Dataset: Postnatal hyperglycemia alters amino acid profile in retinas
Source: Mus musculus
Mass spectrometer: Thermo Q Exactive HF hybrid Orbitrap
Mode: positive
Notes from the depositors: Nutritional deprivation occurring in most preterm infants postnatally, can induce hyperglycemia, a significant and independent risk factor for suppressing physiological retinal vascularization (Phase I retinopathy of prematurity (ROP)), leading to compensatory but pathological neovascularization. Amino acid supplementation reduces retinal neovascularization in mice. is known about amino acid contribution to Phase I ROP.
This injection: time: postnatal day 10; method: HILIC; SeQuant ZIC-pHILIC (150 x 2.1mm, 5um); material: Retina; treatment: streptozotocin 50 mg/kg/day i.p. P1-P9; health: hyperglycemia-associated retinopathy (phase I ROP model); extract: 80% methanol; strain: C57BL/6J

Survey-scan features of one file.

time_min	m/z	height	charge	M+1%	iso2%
6.90	231.0973	5.1e4	-	-	-
6.90	380.1015	4.8e4	-	-	-
6.90	98.0718	4.3e4	-	-	-
6.92	94.0405	2.0e5	-	-	-
6.92	307.1507	9.9e4	-	-	-
6.92	226.1930	6.7e4	-	-	-
6.92	88.3561	4.9e4	-	-	-
6.94	160.0616	1.2e5	-	-	-
6.94	241.9918	9.1e4	-	-	-
6.94	138.0135	6.8e4	-	-	-
6.94	475.2143	6.7e4	-	-	-
6.94	279.2524	5.7e4	-	-	-
6.94	353.4303	5.7e4	-	-	-
6.94	236.1125	5.1e4	-	-	-
6.94	115.4046	3.8e4	-	-	-
6.97	119.0355	4.3e5	-	-	-
6.97	252.1226	2.0e5	-	-	-
6.97	136.6029	1.5e5	3	45	-
6.97	137.4903	1.4e5	-	-	-
6.97	239.9937	1.2e5	-	-	-
6.97	136.6058	1.2e5	-	-	-
6.97	137.4875	1.1e5	-	-	-
6.97	401.2505	1.1e5	-	-	-
6.97	232.0634	8.1e4	-	-	-
6.97	618.1652	5.7e4	-	-	-
6.97	362.0854	4.8e4	-	-	-
6.97	453.0861	4.6e4	-	-	-
6.97	244.1110	4.4e4	-	-	-
6.97	400.2436	4.4e4	-	-	-
6.99	311.0395	3.0e5	-	-	-
6.99	567.1433	1.4e5	-	-	-
6.99	102.0555	4.6e4	-	-	-
6.99	876.1186	4.5e4	-	-	-
6.99	346.0883	4.3e4	-	-	-
6.99	240.2066	3.7e4	-	-	-
7.01	182.1034	4.3e5	-	-	-
7.01	164.0375	3.3e5	-	-	-
7.01	274.0809	2.0e5	-	-	-
7.01	158.9919	1.9e5	-	-	-
7.01	159.0646	1.7e5	-	-	-
7.01	133.8418	4.6e4	-	-	-
7.01	212.1514	4.4e4	-	-	-
7.03	317.0477	1.6e5	-	-	-
7.03	130.9668	4.9e4	-	-	-
7.03	138.0726	4.9e4	-	-	-
7.06	203.1022	1.5e5	-	-	-
7.06	386.1179	8.5e4	-	-	-
7.06	208.0983	6.0e4	-	-	-
7.06	144.0657	4.8e4	-	-	-
7.08	146.0268	9.4e4	-	-	-
7.08	223.0743	5.4e4	-	-	-
7.08	142.0862	4.4e4	-	-	-
7.10	136.0621	1.5e5	-	-	-
7.10	220.1175	1.0e5	-	-	-
7.10	112.0726	4.5e4	-	-	-
7.10	201.1230	4.0e4	-	-	-
7.10	103.9556	3.9e4	-	-	-
7.12	269.1239	3.3e5	1	13	-
7.12	148.0603	1.1e5	-	-	-
7.12	186.1122	7.5e4	-	-	-
7.14	202.9911	7.0e4	-	-	-
7.16	197.0779	1.6e5	-	-	-
7.16	174.0758	5.9e4	-	-	-
7.18	172.0965	2.6e5	-	-	-
7.18	128.9538	1.9e5	-	-	-
7.18	139.0976	1.8e5	-	-	-
7.18	132.1289	1.3e5	-	-	-
7.18	262.1104	1.1e5	-	-	-
7.18	250.0794	7.4e4	-	-	-
7.18	158.0810	6.6e4	-	-	-
7.18	146.0447	3.7e4	-	-	-
7.20	275.1570	2.5e5	1	6	-
7.20	228.0839	9.9e4	-	-	-
7.20	188.1642	5.2e4	-	-	-
7.20	286.0892	5.2e4	-	-	-
7.20	455.1883	4.7e4	-	-	-
7.20	216.0580	3.8e4	-	-	-
7.23	124.0871	3.6e5	-	-	-
7.23	114.0916	2.0e5	-	-	-
7.23	258.1081	8.9e4	-	-	-
7.23	235.9126	6.3e4	-	-	-
7.23	158.9921	5.9e4	-	-	-
7.25	168.0766	3.5e5	1	6	-
7.25	188.1279	1.9e5	-	-	-
7.25	176.0655	1.2e5	-	-	-
7.25	233.9144	7.9e4	-	-	-
7.25	105.0428	7.0e4	-	-	-
7.25	83.0222	4.0e4	-	-	-
7.27	132.1293	4.6e5	1	5	-
7.27	193.0945	3.9e4	-	-	-
7.29	132.0740	3.2e5	1	11	-
7.29	107.9672	2.2e5	-	-	-
7.29	121.0958	1.9e5	-	-	-
7.29	221.0917	7.2e4	-	-	-
7.29	86.1112	6.5e4	-	-	-
7.29	192.9440	6.4e4	-	-	-
7.29	139.1480	6.0e4	-	-	-
7.29	231.0737	4.3e4	-	-	-
7.32	121.0478	2.3e5	-	-	-
7.32	86.0824	8.2e4	-	-	-
